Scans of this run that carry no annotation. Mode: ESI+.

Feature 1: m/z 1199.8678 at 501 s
M/Z	Int.
413.2659	9
414.2695	2
415.2826	100
416.2854	24
417.2881	4
433.2930	12
434.2951	3
807.5751	12
808.5782	6
809.5788	2

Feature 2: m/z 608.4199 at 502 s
M/Z	Int.
135.1183	6
147.1165	6
175.1465	6
247.1694	8
321.2550	7
339.2695	7
357.2776	100
358.2825	35
410.7575	5
411.2644	8
411.7630	5
412.2684	6
413.2353	6
429.2305	23
431.2471	27
432.2483	8
447.2434	24
448.2445	13
449.2578	37
450.2614	10
465.2523	9
467.2685	12

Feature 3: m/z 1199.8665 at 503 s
M/Z	Int.
413.2654	16
414.2692	5
415.2823	100
416.2856	24
417.2873	3
433.2921	13
434.2948	3
807.5749	14
808.5761	8
809.5771	3

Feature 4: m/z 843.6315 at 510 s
M/Z	Int.
159.1147	3
215.1752	3
235.1668	3
303.2288	4
357.2769	20
358.2809	4
379.2986	6
393.2595	46
394.2614	10
395.2913	7
396.2980	5
397.3091	100
398.3134	32
399.3162	8
413.3048	13
414.3033	3
415.3186	57
416.3212	16
417.3240	4
449.2836	4
452.2802	5
473.3202	7

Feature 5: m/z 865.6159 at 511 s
M/Z	Int.
335.2222	2
357.2759	3
358.2805	2
397.3079	3
398.3128	2
399.3194	2
414.2696	2
415.3208	4
416.3200	3
469.3726	4
470.3747	2
471.3065	13
472.3095	7
473.2368	3
473.3235	100
474.2427	2
474.3272	31
475.2299	2
475.3254	7
489.2693	2
491.3321	3
492.3237	2

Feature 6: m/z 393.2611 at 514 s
M/Z	Int.
110.0715	4
123.1202	4
145.1036	4
147.1146	3
156.0781	4
191.1476	3
200.1638	4
215.1085	4
245.1453	4
252.1251	5
267.1743	10
285.1844	9
307.1636	20
308.1668	6
309.2554	5
322.1763	3
353.1702	38
354.1745	6
357.2674	4
371.1831	4
372.1794	5
393.2596	100

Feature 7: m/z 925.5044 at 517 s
M/Z	Int.
129.1015	12
168.0982	7
181.0960	18
187.1076	100
188.1097	9
200.1377	8
201.1226	10
209.0920	20
215.1364	8
221.0865	8
242.1897	14
293.1820	8
298.1367	14
316.1471	11
341.2202	10
357.1702	9
385.2470	9
415.2941	12
465.1587	8
499.2873	9
612.3735	14
819.4277	7

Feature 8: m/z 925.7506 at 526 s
M/Z	Int.
129.1012	18
136.0757	15
187.1062	100
188.1106	9
191.1832	10
201.1227	22
209.0894	20
242.1904	11
300.1492	9
313.2170	17
342.2079	7
463.2155	10
481.2712	7
499.2837	10
612.3673	9
641.2925	7
683.4045	8
706.3353	9
757.3998	7
894.0706	8
907.4576	11
913.9961	8

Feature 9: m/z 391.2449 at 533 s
M/Z	Int.
107.0887	11
120.0801	10
143.0718	10
145.1036	10
147.1122	10
149.0230	10
162.0902	15
165.1004	10
181.0184	9
181.1601	10
189.1636	12
208.1069	10
217.2229	10
242.2068	9
247.0973	10
271.9914	9
283.1010	10
312.1900	10
315.0836	9
353.1706	14
375.2509	10
391.2448	100

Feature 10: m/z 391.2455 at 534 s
M/Z	Int.
95.0850	13
109.0993	23
111.1227	14
133.1079	15
145.0198	14
149.1371	15
163.1473	13
164.0014	12
169.0209	13
171.9980	15
177.0899	13
188.9910	17
217.1555	14
218.0469	14
237.9382	13
243.2149	14
252.2325	18
309.2597	19
313.1356	13
345.2560	15
353.2450	13
391.2423	100

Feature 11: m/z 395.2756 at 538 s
M/Z	Int.
101.0586	8
133.1029	7
142.0478	8
147.0809	8
163.1574	8
169.0183	9
171.1180	7
189.1276	9
208.0696	8
213.1633	7
239.1631	8
269.2381	9
275.1512	7
277.1129	9
307.0033	9
308.1711	8
321.1816	9
327.0900	12
339.1853	8
379.3328	10
393.2603	24
395.2765	100

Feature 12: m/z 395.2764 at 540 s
M/Z	Int.
91.0506	8
115.0841	8
126.0243	9
128.9012	11
134.1049	11
147.1146	9
155.0688	16
162.1307	9
175.1477	9
175.9780	10
201.1267	9
203.0794	10
239.0525	11
239.1270	12
240.1570	9
275.1547	10
296.3024	9
309.1804	9
310.0093	9
356.1927	9
379.3126	9
395.2757	100

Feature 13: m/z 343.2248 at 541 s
M/Z	Int.
103.1232	9
113.0630	9
133.0619	8
133.1026	12
137.0582	15
137.0977	11
149.1298	9
163.1117	9
177.1692	10
195.0699	8
211.1286	9
215.0108	8
227.0596	11
237.0773	8
242.9002	11
252.8642	9
261.1202	9
275.1477	22
285.2286	9
302.1605	8
312.1373	9
343.2243	100

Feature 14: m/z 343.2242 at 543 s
M/Z	Int.
95.0869	9
121.1017	9
135.0504	9
141.1301	8
145.1036	9
146.9724	8
156.0959	8
161.1351	8
173.0920	9
189.1659	8
203.1855	8
206.0646	10
236.0379	8
250.1532	9
266.1161	10
279.2114	8
284.6885	9
297.1575	8
299.2032	10
332.1169	8
341.3625	9
343.2249	100

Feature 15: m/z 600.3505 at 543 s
M/Z	Int.
95.0506	23
122.0596	56
140.0696	25
152.0723	55
155.0125	16
188.0917	100
189.0988	16
206.1048	18
220.0378	66
221.0416	23
266.2864	16
276.0648	33
309.1565	15
313.2756	25
327.1607	17
328.1662	14
516.3050	87
517.3080	32
518.3171	20
546.3244	24
564.3351	22
598.3636	17

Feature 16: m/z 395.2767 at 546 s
M/Z	Int.
69.0649	8
93.0665	7
112.9934	7
126.0177	7
135.0620	8
136.9350	11
148.1097	7
162.1081	8
184.1179	7
191.0076	7
191.0602	8
225.1066	8
278.1332	8
293.1588	8
314.0791	7
317.1784	7
319.2149	9
335.1979	10
366.2038	7
377.3295	8
393.3540	9
395.2780	100

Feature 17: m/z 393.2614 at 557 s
M/Z	Int.
94.9358	3
137.9649	3
149.1007	3
153.0193	4
161.0871	3
164.9897	3
172.1258	3
201.0366	3
223.0444	3
283.1122	4
317.1704	5
329.1180	4
331.1378	4
333.1544	8
334.1599	4
335.1890	8
336.1929	3
345.1941	3
351.1630	3
353.1995	3
391.2432	5
393.2603	100

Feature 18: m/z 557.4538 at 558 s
M/Z	Int.
105.0672	21
109.1068	21
119.0864	19
131.0838	20
160.1223	21
161.1327	29
166.0878	20
187.1486	36
201.1629	19
215.1839	19
263.1987	22
288.2108	19
303.2325	19
305.2227	19
313.2604	22
313.2709	31
373.3013	19
415.3551	18
446.3186	25
521.4316	35
539.4462	38
557.4565	100

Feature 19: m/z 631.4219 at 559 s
M/Z	Int.
135.1150	7
140.0748	8
145.1060	8
155.0718	9
187.1474	10
219.1813	9
233.2245	8
255.1292	8
261.2227	9
297.1027	7
317.1776	81
318.1770	12
328.0829	8
334.2453	9
335.1877	100
336.1912	27
337.1958	13
350.6510	7
353.1969	55
354.2000	7
423.6647	10
464.6960	8

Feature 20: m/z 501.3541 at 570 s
M/Z	Int.
95.0868	5
123.1180	5
125.9416	4
135.1165	9
160.1348	5
184.9790	4
190.1674	5
200.0990	5
201.1661	6
204.0634	5
287.1924	5
319.1825	5
325.2015	5
342.0281	5
347.1089	5
371.2147	5
443.2599	5
449.2607	5
460.1648	5
494.9973	4
499.3711	24
501.3555	100

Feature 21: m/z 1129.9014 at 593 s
M/Z	Int.
135.1164	2
149.1328	3
163.1479	2
169.1220	2
177.1634	2
191.1786	1
195.1378	3
205.1943	1
209.1534	2
223.1689	2
237.1851	1
245.2256	3
249.1850	3
263.2010	2
277.2164	1
323.2729	4
341.2842	11
342.2867	3
359.2957	100
360.2983	22
361.3005	3
699.5698	1

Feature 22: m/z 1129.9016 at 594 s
M/Z	Int.
135.1166	2
149.1325	3
151.1117	2
163.1479	2
169.1221	2
177.1634	3
191.1792	2
195.1372	4
209.1530	2
223.1688	2
231.2106	1
237.1841	1
245.2257	2
249.1849	3
263.2006	2
277.2160	2
323.2729	4
341.2841	13
342.2864	4
359.2951	100
360.2980	25
361.2999	3

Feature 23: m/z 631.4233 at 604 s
M/Z	Int.
105.0701	9
160.1525	9
176.0976	10
188.0897	11
235.0952	19
253.1072	21
313.3466	9
319.2213	31
335.1243	17
335.1906	30
335.2497	10
336.1226	12
336.1937	14
337.1445	9
337.1979	12
353.1993	100
354.2032	24
355.2385	11
371.2086	19
489.2387	10
546.3437	11
631.4140	11

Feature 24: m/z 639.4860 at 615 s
M/Z	Int.
265.2476	3
282.1684	3
313.2654	3
321.2086	21
322.2149	4
323.2550	3
337.1344	4
337.2715	9
339.2198	72
340.2241	17
341.2108	8
343.2159	4
345.2346	3
357.2305	100
358.2330	19
359.2255	2
360.2442	3
361.2278	3
375.2403	37
376.2422	7
377.2484	3
639.4840	22

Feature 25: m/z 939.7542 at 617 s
M/Z	Int.
321.2098	1
339.2207	19
340.2244	4
341.2050	2
357.2315	40
358.2353	6
375.2411	14
376.2444	3
635.4608	1
637.4728	2
639.4875	100
640.4902	36
641.4906	7
642.4915	2
643.4767	2

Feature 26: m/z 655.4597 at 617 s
M/Z	Int.
121.1001	3
135.1180	2
161.1295	2
187.1474	2
247.2387	5
261.2203	5
265.2510	3
283.2613	6
299.1149	3
335.1734	6
336.1821	5
337.1824	76
338.1849	15
339.1822	5
353.1956	8
354.1930	4
355.1925	100
356.1958	23
357.1942	6
373.1983	3
637.4420	2
655.4595	7

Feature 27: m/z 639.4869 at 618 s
M/Z	Int.
53.9810	3
321.2091	30
322.2122	4
323.2553	7
325.0587	3
336.2122	4
337.1044	3
337.1974	3
337.2711	4
339.2209	100
340.2228	19
340.2771	5
341.2087	9
343.2243	3
353.2206	4
357.2316	92
358.2321	26
359.2223	4
359.2359	4
375.2416	22
376.2501	10
639.4861	23

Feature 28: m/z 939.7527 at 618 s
M/Z	Int.
321.2067	1
339.2211	20
339.2677	2
340.2251	2
341.2075	2
345.2362	1
353.1965	1
357.2309	32
358.2335	7
359.2329	2
375.2410	17
376.2470	5
636.4557	2
637.4672	3
639.4872	100
640.4910	37
641.3782	2
641.4907	9
642.4881	1

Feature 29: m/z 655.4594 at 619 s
M/Z	Int.
97.1003	3
121.1021	3
135.1154	6
247.2410	4
261.2231	4
265.2532	5
271.0843	3
283.2643	3
335.1662	9
336.1750	4
337.1817	73
338.1857	21
339.1841	9
353.1942	5
354.1975	5
355.1927	100
356.1956	18
357.1950	6
371.1911	4
373.1996	6
375.2496	3
655.4577	9

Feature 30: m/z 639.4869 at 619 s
M/Z	Int.
280.1588	3
321.2090	33
322.2094	11
323.2640	4
327.2320	3
331.2843	4
335.1268	4
337.1697	5
339.2201	74
339.2752	6
340.2238	19
341.2184	9
345.2355	4
355.2134	6
357.2308	100
357.2755	4
357.2891	6
358.2345	15
359.2359	5
375.2420	40
376.2477	9
639.4888	23

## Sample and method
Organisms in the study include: Homo sapiens, Rattus norvegicus
Acquired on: maXis
Preparation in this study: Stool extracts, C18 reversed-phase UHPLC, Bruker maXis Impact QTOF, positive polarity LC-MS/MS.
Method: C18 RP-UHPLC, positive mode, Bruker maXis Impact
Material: stool
Title: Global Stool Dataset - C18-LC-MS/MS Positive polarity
